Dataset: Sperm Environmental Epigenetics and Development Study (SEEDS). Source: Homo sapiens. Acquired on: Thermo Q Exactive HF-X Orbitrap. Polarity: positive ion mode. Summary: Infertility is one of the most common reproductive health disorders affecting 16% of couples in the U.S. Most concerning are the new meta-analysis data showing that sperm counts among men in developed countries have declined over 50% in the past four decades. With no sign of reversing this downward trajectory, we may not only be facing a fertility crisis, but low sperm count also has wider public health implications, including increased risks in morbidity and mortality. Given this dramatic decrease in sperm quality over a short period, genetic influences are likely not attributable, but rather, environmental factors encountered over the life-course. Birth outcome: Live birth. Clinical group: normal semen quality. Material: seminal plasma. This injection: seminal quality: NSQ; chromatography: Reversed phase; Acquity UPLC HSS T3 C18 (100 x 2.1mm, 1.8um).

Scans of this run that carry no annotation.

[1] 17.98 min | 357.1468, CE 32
58.0648 [0.15]
72.0801 [0.10]
80.9471 [0.11]
86.0954 [0.13]
97.0603 [0.09]
100.1111 [0.34]
184.8609 [0.15]
200.8510 [0.12]
201.8594 [0.11]
202.8741 [1.00]
203.8779 [0.14]
218.8673 [0.58]
219.8730 [0.11]
220.8847 [0.54]
260.9279 [0.13]
272.9458 [0.15]
278.9420 [0.45]
283.2579 [0.26]
290.9647 [0.82]
296.9521 [0.71]
297.9510 [0.12]
308.9732 [0.80]
310.9684 [0.15]
314.9576 [0.37]
326.9801 [0.13]
346.9140 [0.21]

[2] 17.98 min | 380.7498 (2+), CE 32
75.5434 [0.06]
86.0960 [0.08]
95.0847 [0.08]
100.1122 [1.00]
100.6672 [0.08]
131.0013 [0.13]
184.0737 [0.50]
221.1537 [0.14]
235.0267 [0.12]
301.3654 [0.07]
332.4982 [0.07]
371.7433 [0.14]
560.2973 [0.08]

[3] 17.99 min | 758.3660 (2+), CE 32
184.0737 [1.00]
185.0770 [0.05]
273.7966 [0.05]
291.8089 [0.04]
303.8067 [0.06]
307.8011 [0.05]
377.8836 [0.04]
405.8717 [0.07]
406.8711 [0.05]
408.7397 [0.04]
436.9208 [0.05]
437.9144 [0.09]
439.9148 [0.19]
453.9287 [0.07]
467.9187 [0.04]
550.2937 [0.05]
551.2896 [0.04]
575.4998 [0.20]
584.8939 [0.08]
594.8927 [0.07]
595.8968 [0.08]
596.9003 [0.19]
597.9050 [0.06]
598.8943 [0.54]
599.8917 [0.26]
600.8878 [0.06]
612.8976 [0.13]
613.9042 [0.10]
699.4886 [0.17]
755.8453 [0.06]
917.8104 [0.09]
918.8282 [0.06]

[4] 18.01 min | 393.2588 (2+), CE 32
60.0808 [0.06]
86.0968 [0.13]
124.9994 [0.06]
184.0735 [1.00]
251.1215 [0.08]
256.0010 [0.07]
258.9989 [0.09]
260.2353 [0.04]
262.2520 [0.07]
266.9818 [0.05]
318.1729 [0.06]
383.7551 [0.23]
384.2539 [0.13]
384.7527 [0.54]

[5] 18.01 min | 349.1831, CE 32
82.9440 [0.01]
90.9758 [0.01]
139.0148 [0.02]
200.8795 [0.06]
216.8727 [0.04]
218.8909 [0.05]
232.9010 [0.01]
232.9558 [0.01]
272.9822 [0.09]
287.2975 [0.01]
302.7960 [0.01]
302.9457 [0.05]
320.9600 [0.07]
349.1831 [1.00]

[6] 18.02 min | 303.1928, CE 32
51.9405 [0.08]
58.9326 [0.09]
67.9352 [0.12]
80.9474 [0.24]
90.9769 [0.14]
143.0003 [0.09]
185.8793 [0.15]
186.8841 [0.16]
196.8678 [0.12]
199.8698 [0.18]
200.8775 [0.55]
202.8839 [0.10]
214.8779 [0.10]
216.8723 [0.76]
217.8858 [0.18]
218.8899 [1.00]
219.8848 [0.11]
226.8797 [0.21]
228.8717 [0.11]
231.8756 [0.16]
232.8943 [0.35]
240.9078 [0.16]
242.8767 [0.15]
244.8898 [0.71]
256.8368 [0.12]
256.8902 [0.32]
257.8411 [0.15]
260.8855 [0.14]
271.1519 [0.22]
274.8569 [0.15]
274.9045 [0.95]
275.8522 [0.28]
288.9714 [0.19]
289.9223 [0.15]

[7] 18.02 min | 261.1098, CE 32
51.9406 [0.18]
67.9350 [0.25]
133.9752 [0.15]
201.8666 [0.15]
202.8707 [0.34]
217.0404 [0.42]
218.8703 [0.30]
219.8763 [0.35]
220.8793 [1.00]
247.0492 [0.61]

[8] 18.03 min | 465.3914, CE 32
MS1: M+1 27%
80.9479 [0.02]
130.9997 [0.02]
164.0482 [0.02]
218.0605 [0.06]
232.0742 [0.09]
246.0917 [0.05]
286.9949 [0.02]
288.1395 [0.05]
289.9109 [0.02]
299.0279 [0.02]
302.7859 [0.02]
311.0261 [0.03]
313.0365 [0.02]
327.0574 [0.02]
405.1256 [0.13]
406.1209 [0.02]
419.1391 [0.03]
423.1332 [0.14]
437.1459 [0.03]
465.3920 [1.00]

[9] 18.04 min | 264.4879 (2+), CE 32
57.9352 [0.06]
72.9373 [0.07]
74.9376 [0.09]
96.9375 [0.11]
102.9482 [0.05]
106.9591 [0.04]
114.9490 [0.05]
128.9647 [0.08]
135.9694 [0.07]
146.9746 [0.19]
201.8661 [0.04]
208.8830 [0.06]
209.8782 [0.09]
210.8811 [0.08]
211.4400 [0.05]
212.8946 [0.04]
218.4473 [0.08]
218.8713 [0.04]
218.9505 [0.05]
220.4436 [0.26]
220.9447 [0.06]
224.8812 [0.05]
227.4515 [1.00]
227.9517 [0.39]
229.4490 [0.14]
229.9524 [0.05]
234.4596 [0.47]
234.9600 [0.16]
236.4568 [0.47]
236.9564 [0.15]
241.8645 [0.06]
243.4647 [0.22]
243.9659 [0.05]
289.9193 [0.16]

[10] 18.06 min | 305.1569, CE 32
51.9403 [0.08]
67.9350 [0.13]
84.9377 [0.03]
102.9479 [0.04]
184.8627 [0.03]
201.8653 [0.15]
202.8733 [0.36]
203.8796 [0.11]
216.8894 [0.06]
217.8571 [0.04]
218.8680 [0.42]
219.8747 [0.16]
220.8838 [0.56]
221.8843 [0.06]
230.8669 [0.04]
232.8836 [0.03]
234.8994 [0.09]
236.8783 [0.03]
242.9053 [0.08]
272.9526 [0.02]
277.8528 [0.02]
290.9633 [0.15]
305.1578 [1.00]

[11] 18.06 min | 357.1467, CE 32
58.0647 [0.14]
67.9344 [0.15]
86.0957 [0.20]
100.1102 [0.40]
123.1138 [0.12]
201.8622 [0.18]
202.8737 [0.88]
203.8767 [0.23]
216.8869 [0.14]
218.8682 [0.57]
220.8830 [0.57]
234.8967 [0.10]
242.9003 [0.13]
272.9448 [0.17]
278.9426 [0.52]
278.9994 [0.10]
283.2577 [0.41]
290.9603 [0.88]
296.9524 [1.00]
308.9759 [0.77]
310.9537 [0.14]
314.9554 [0.36]
315.9526 [0.11]
326.9818 [0.11]
346.9137 [0.15]

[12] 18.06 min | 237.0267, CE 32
60.9380 [0.05]
71.0492 [0.26]
73.0466 [0.16]
76.9322 [0.12]
77.9403 [0.05]
82.9442 [0.06]
85.0644 [0.05]
90.9757 [0.06]
91.0567 [0.06]
93.9343 [0.09]
94.9423 [0.10]
106.9439 [0.51]
107.0512 [0.09]
108.9594 [1.00]
116.9831 [0.07]
120.9576 [0.11]
122.9747 [0.14]
126.9678 [0.10]
132.9786 [0.07]
148.9729 [0.12]
150.9888 [0.12]
158.9937 [0.06]
160.9733 [0.09]
161.0093 [0.11]
173.0106 [0.05]
177.0044 [0.11]
178.9849 [0.04]
189.0035 [0.08]
190.9919 [0.05]
191.0192 [0.23]
204.9986 [0.11]
205.0845 [0.05]
207.0699 [0.15]
209.0355 [0.15]
222.9529 [0.21]
223.0637 [0.81]

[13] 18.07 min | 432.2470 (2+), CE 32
71.0730 [0.05]
86.0964 [0.48]
124.9998 [0.15]
140.9844 [0.06]
155.9615 [0.09]
163.0156 [0.18]
169.9774 [0.05]
181.0248 [0.04]
184.0732 [0.44]
189.0046 [0.07]
386.1649 [0.09]
419.2541 [0.10]
478.3294 [1.00]
479.3314 [0.22]
550.3240 [0.06]

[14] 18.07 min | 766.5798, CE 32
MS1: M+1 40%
57.0705 [0.03]
184.0731 [0.04]
302.8086 [0.03]
304.8796 [0.03]
456.2944 [0.04]
625.5112 [0.11]
766.5787 [1.00]

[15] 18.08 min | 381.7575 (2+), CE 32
86.0960 [0.11]
117.9889 [0.07]
184.0732 [1.00]
220.0789 [0.07]
259.0003 [0.09]
261.6338 [0.15]
283.0405 [0.09]
372.7559 [0.08]
374.2887 [0.11]
381.7598 [0.62]
403.2014 [0.08]
427.0962 [0.07]
754.3356 [0.08]

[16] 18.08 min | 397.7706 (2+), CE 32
57.0700 [0.06]
71.0861 [0.04]
86.0963 [0.12]
125.0002 [0.05]
184.0734 [1.00]
259.0019 [0.11]
261.6343 [0.22]
262.1369 [0.06]
264.2700 [0.04]
270.6420 [0.05]
273.9982 [0.05]
294.1602 [0.04]
371.7455 [0.09]
372.2493 [0.07]
372.7526 [0.09]
381.2587 [0.63]
381.7585 [1.00]
382.2584 [0.44]
397.7740 [0.09]

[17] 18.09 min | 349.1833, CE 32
57.9351 [0.01]
139.0156 [0.02]
199.8714 [0.01]
200.8797 [0.05]
216.8735 [0.04]
218.8925 [0.04]
228.8740 [0.01]
263.8034 [0.01]
272.9813 [0.07]
302.9461 [0.05]
320.9563 [0.07]
349.1829 [1.00]

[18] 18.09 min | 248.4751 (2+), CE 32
57.0709 [0.10]
61.3323 [0.10]
96.9371 [0.11]
99.0444 [0.23]
114.0427 [0.10]
115.0742 [0.16]
116.9849 [0.10]
146.9751 [0.35]
147.9898 [0.43]
159.0658 [0.59]
175.9835 [0.11]
186.0042 [0.15]
188.0224 [0.53]
189.0060 [0.35]
203.1094 [0.11]
214.5538 [0.11]
216.0193 [0.17]
220.0443 [0.11]
220.4436 [0.32]
227.4512 [1.00]
227.9504 [0.31]
233.1543 [0.24]
234.0269 [0.39]
236.4561 [0.46]
289.9196 [0.23]
383.6053 [0.11]
390.3713 [0.11]

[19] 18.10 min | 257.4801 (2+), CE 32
51.9403 [0.09]
67.9354 [0.12]
80.9482 [0.15]
104.1070 [0.11]
109.1012 [0.08]
125.0271 [0.42]
140.0687 [0.13]
166.9458 [0.14]
175.1497 [0.09]
180.9608 [0.72]
181.9622 [0.09]
182.9423 [0.14]
194.9777 [0.35]
196.9562 [0.77]
197.9579 [0.11]
198.8854 [0.10]
199.8736 [0.14]
202.8844 [0.43]
203.8825 [0.09]
210.9720 [1.00]
214.9651 [0.14]
217.8806 [0.33]
218.8849 [0.38]
219.8784 [0.18]
220.8859 [0.11]
224.9877 [0.37]
227.4508 [0.20]
227.9520 [0.09]
228.9835 [0.10]
236.4586 [0.10]
242.9945 [0.18]
302.7777 [0.12]

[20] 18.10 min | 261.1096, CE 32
67.9352 [0.19]
84.9376 [0.17]
201.8667 [0.17]
202.8696 [0.30]
217.0376 [0.44]
218.8707 [0.25]
219.8777 [0.27]
220.8789 [1.00]
247.0519 [0.50]

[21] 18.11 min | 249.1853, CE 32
96.9380 [0.01]
104.9861 [0.01]
115.0757 [0.01]
116.9847 [0.01]
146.9750 [0.03]
147.9909 [0.03]
161.0954 [0.01]
189.0070 [0.03]
191.0000 [0.01]
193.9987 [0.01]
202.9840 [0.01]
209.8785 [0.01]
217.0043 [0.01]
227.9514 [0.02]
233.1534 [0.09]
235.0222 [0.01]
236.9598 [0.01]
249.1860 [1.00]

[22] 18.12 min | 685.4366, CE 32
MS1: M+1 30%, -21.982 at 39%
86.0960 [0.01]
184.0741 [0.09]
272.0165 [0.01]
685.4337 [1.00]

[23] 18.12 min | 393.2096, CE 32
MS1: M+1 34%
64.0211 [0.01]
80.9477 [0.02]
86.0957 [0.01]
149.0605 [0.01]
184.0734 [0.05]
256.0012 [0.04]
268.9847 [0.02]
284.9298 [0.01]
349.4109 [0.02]
353.1747 [0.02]
362.0623 [0.01]
377.2521 [0.04]
393.2060 [1.00]

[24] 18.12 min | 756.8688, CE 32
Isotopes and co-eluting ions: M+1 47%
72.9304 [0.05]
86.0967 [0.15]
125.0006 [0.05]
146.9829 [0.15]
184.0734 [1.00]
185.0752 [0.09]
302.7587 [0.06]
302.8272 [0.05]
573.4816 [0.07]

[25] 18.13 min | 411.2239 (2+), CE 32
80.9480 [0.45]
86.0969 [0.31]
100.5298 [0.18]
184.0732 [1.00]
226.9418 [0.18]
378.7533 [0.93]
379.2509 [0.60]

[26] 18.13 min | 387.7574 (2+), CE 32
73.2939 [0.10]
86.0967 [0.28]
90.9772 [0.12]
104.1077 [0.10]
142.7129 [0.10]
184.0748 [1.00]
260.9969 [0.10]
293.1555 [0.13]
362.8028 [0.12]
378.7556 [0.28]

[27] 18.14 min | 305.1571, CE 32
51.9403 [0.07]
67.9350 [0.13]
84.9378 [0.04]
102.9478 [0.04]
200.8589 [0.02]
201.8658 [0.15]
202.8735 [0.37]
203.8792 [0.11]
216.8899 [0.07]
217.8574 [0.04]
218.8681 [0.43]
219.8747 [0.15]
220.8840 [0.56]
221.8841 [0.05]
230.8681 [0.04]
232.8856 [0.03]
234.8994 [0.10]
242.9052 [0.07]
272.9523 [0.02]
277.8501 [0.03]
290.9630 [0.14]
291.9639 [0.02]
305.1581 [1.00]

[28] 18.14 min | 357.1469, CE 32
58.0649 [0.18]
67.9341 [0.15]
72.0799 [0.12]
80.9470 [0.24]
80.9562 [0.09]
84.9365 [0.11]
86.0949 [0.14]
100.1103 [0.37]
201.8638 [0.15]
202.8740 [0.96]
218.8673 [0.55]
220.8842 [0.58]
230.8709 [0.16]
242.9036 [0.19]
260.9292 [0.12]
272.9482 [0.22]
278.9374 [0.41]
283.2567 [0.31]
287.0025 [0.11]
290.9637 [0.86]
296.9540 [1.00]
297.0227 [0.18]
308.7613 [0.10]
308.9740 [0.85]
310.9603 [0.26]
314.9647 [0.45]
346.9026 [0.14]

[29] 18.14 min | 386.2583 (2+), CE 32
55.6623 [0.43]
73.4026 [0.43]
160.0093 [0.40]
246.2606 [0.45]
256.0083 [0.45]
266.9857 [0.46]
297.1680 [1.00]
297.2822 [0.80]
308.8396 [0.46]
400.9227 [0.49]

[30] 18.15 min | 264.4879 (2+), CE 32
57.9349 [0.06]
72.9369 [0.04]
74.9375 [0.08]
96.9378 [0.09]
128.9630 [0.09]
135.9712 [0.05]
146.9743 [0.18]
201.8653 [0.04]
203.8815 [0.05]
206.8682 [0.06]
208.8817 [0.05]
209.8783 [0.08]
210.8779 [0.08]
211.4382 [0.04]
218.4460 [0.06]
220.4434 [0.25]
220.9445 [0.09]
224.8788 [0.05]
226.9553 [0.05]
227.4516 [1.00]
227.9517 [0.32]
229.4504 [0.11]
234.4595 [0.43]
234.9603 [0.17]
236.4570 [0.41]
236.9559 [0.12]
241.8625 [0.04]
243.4655 [0.17]
243.9647 [0.07]
271.9068 [0.05]
289.9176 [0.14]

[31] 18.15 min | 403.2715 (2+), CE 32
80.9478 [0.19]
86.0959 [0.21]
129.0170 [0.12]
139.7577 [0.09]
184.0731 [1.00]
185.0786 [0.13]
218.8690 [0.10]
258.9987 [0.10]
293.1495 [0.14]
300.1599 [0.10]
327.2211 [0.13]
342.8914 [0.09]
360.8947 [0.14]
377.7472 [0.19]
378.2549 [0.38]
378.7545 [0.49]
407.2088 [0.10]

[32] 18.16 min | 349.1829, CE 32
80.9480 [0.01]
139.0148 [0.02]
200.8784 [0.05]
216.8755 [0.03]
217.8811 [0.01]
218.8905 [0.04]
232.9044 [0.01]
272.9824 [0.06]
302.7770 [0.01]
302.9462 [0.05]
320.9603 [0.07]
349.1831 [1.00]

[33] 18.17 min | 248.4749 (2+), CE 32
60.5570 [0.10]
85.0654 [0.09]
94.9469 [0.09]
96.9378 [0.15]
99.0442 [0.22]
114.9499 [0.10]
116.9850 [0.15]
127.2893 [0.10]
128.9653 [0.13]
131.0011 [0.11]
146.9747 [0.43]
147.9911 [0.31]
159.0658 [0.58]
173.0182 [0.11]
175.9864 [0.10]
179.6763 [0.13]
186.0071 [0.22]
188.0237 [0.55]
189.0064 [0.23]
193.9978 [0.11]
203.0284 [0.15]
203.8773 [0.11]
220.0419 [0.18]
220.4431 [0.25]
220.9453 [0.14]
227.4508 [1.00]
227.9532 [0.28]
229.4502 [0.22]
233.1531 [0.20]
234.0298 [0.35]
235.0265 [0.18]
236.4568 [0.40]
236.9563 [0.18]
289.9192 [0.27]
290.7065 [0.10]

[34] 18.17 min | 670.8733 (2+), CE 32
126.0551 [0.35]
138.0551 [0.30]
144.0656 [0.29]
168.0657 [0.10]
186.0762 [0.38]
200.9843 [0.07]
204.0868 [0.54]
236.9921 [0.05]
237.9889 [0.06]
252.2683 [0.08]
260.0062 [0.06]
261.0036 [0.12]
264.2686 [1.00]
265.2722 [0.16]
279.0026 [0.22]
279.9995 [0.26]
282.2798 [0.10]
297.0116 [0.05]
298.0091 [0.05]
320.0268 [0.07]
321.0239 [0.12]
332.0272 [0.08]
333.0245 [0.18]
339.0214 [0.06]
340.0178 [0.05]
381.0327 [0.09]
382.0304 [0.09]
399.0388 [0.06]
400.0435 [0.06]
558.5685 [0.06]
576.5718 [0.14]
577.5748 [0.06]
900.6860 [0.09]
974.6057 [0.10]
975.6015 [0.13]
976.6140 [0.06]

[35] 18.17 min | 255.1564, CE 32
76.9329 [0.37]
80.9479 [0.31]
84.9593 [0.21]
87.0803 [1.00]
98.9839 [0.22]
104.0408 [0.18]
125.0261 [0.18]
196.9565 [0.25]
200.8962 [0.16]
209.0128 [0.24]
212.8805 [0.69]
216.8891 [0.29]
230.8902 [0.24]
241.0393 [0.33]

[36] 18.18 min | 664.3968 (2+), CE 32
226.0679 [0.04]
327.0774 [0.04]
347.0968 [0.03]
383.1427 [0.07]
388.1181 [0.05]
439.2075 [0.08]
440.2031 [0.04]
495.2651 [0.13]
496.2702 [0.09]
551.3296 [0.09]
552.3297 [0.06]
607.3978 [0.06]
608.3958 [0.07]
664.3962 [1.00]
778.6133 [0.07]
940.6734 [0.26]
941.6688 [0.09]
1305.7826 [0.75]
1306.7887 [0.41]

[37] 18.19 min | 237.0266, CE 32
60.9381 [0.05]
71.0493 [0.24]
73.0469 [0.16]
76.9322 [0.11]
77.9400 [0.05]
85.0646 [0.05]
91.0566 [0.05]
93.9346 [0.12]
94.9427 [0.09]
106.9438 [0.53]
107.0517 [0.09]
108.9593 [1.00]
116.9842 [0.07]
120.9582 [0.13]
122.9740 [0.12]
126.9690 [0.10]
130.9984 [0.06]
132.9795 [0.06]
144.9779 [0.06]
146.9936 [0.07]
148.9717 [0.14]
150.9904 [0.15]
158.9942 [0.06]
160.9758 [0.06]
161.0106 [0.08]
177.0040 [0.12]
189.0055 [0.09]
190.9895 [0.05]
191.0191 [0.19]
204.9982 [0.13]
207.0306 [0.07]
207.0673 [0.17]
209.0339 [0.19]
222.9543 [0.17]
223.0125 [0.07]
223.0628 [0.93]

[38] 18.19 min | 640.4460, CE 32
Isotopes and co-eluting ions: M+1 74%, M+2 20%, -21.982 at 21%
131.0002 [0.19]
140.0010 [0.36]
142.0163 [0.19]
154.0160 [0.32]
156.0314 [0.14]
167.0364 [0.15]
181.0527 [0.22]
182.0122 [0.31]
184.0272 [1.00]
188.0209 [0.14]
195.0675 [0.16]
196.0273 [0.59]
198.0427 [0.43]
200.0209 [0.38]
202.0376 [0.48]
209.0849 [0.21]
210.0450 [0.33]
212.0587 [0.54]
214.0361 [0.44]
216.0542 [0.27]
223.1000 [0.30]
226.0741 [0.38]
228.0522 [0.23]
230.0676 [0.17]
240.0891 [0.31]
254.1073 [0.22]
268.1214 [0.21]
272.0797 [0.15]
282.1382 [0.21]
296.1533 [0.24]
338.1998 [0.58]
426.2479 [0.23]
546.4156 [0.23]
576.4209 [0.16]
594.4417 [0.29]
640.4392 [0.19]

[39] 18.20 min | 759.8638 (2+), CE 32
125.0000 [0.06]
184.0736 [1.00]
185.0765 [0.17]

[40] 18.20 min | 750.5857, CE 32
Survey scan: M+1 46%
184.0748 [0.01]
185.0428 [0.01]
203.0537 [0.01]
570.5175 [0.01]
588.5399 [0.01]
750.5859 [1.00]
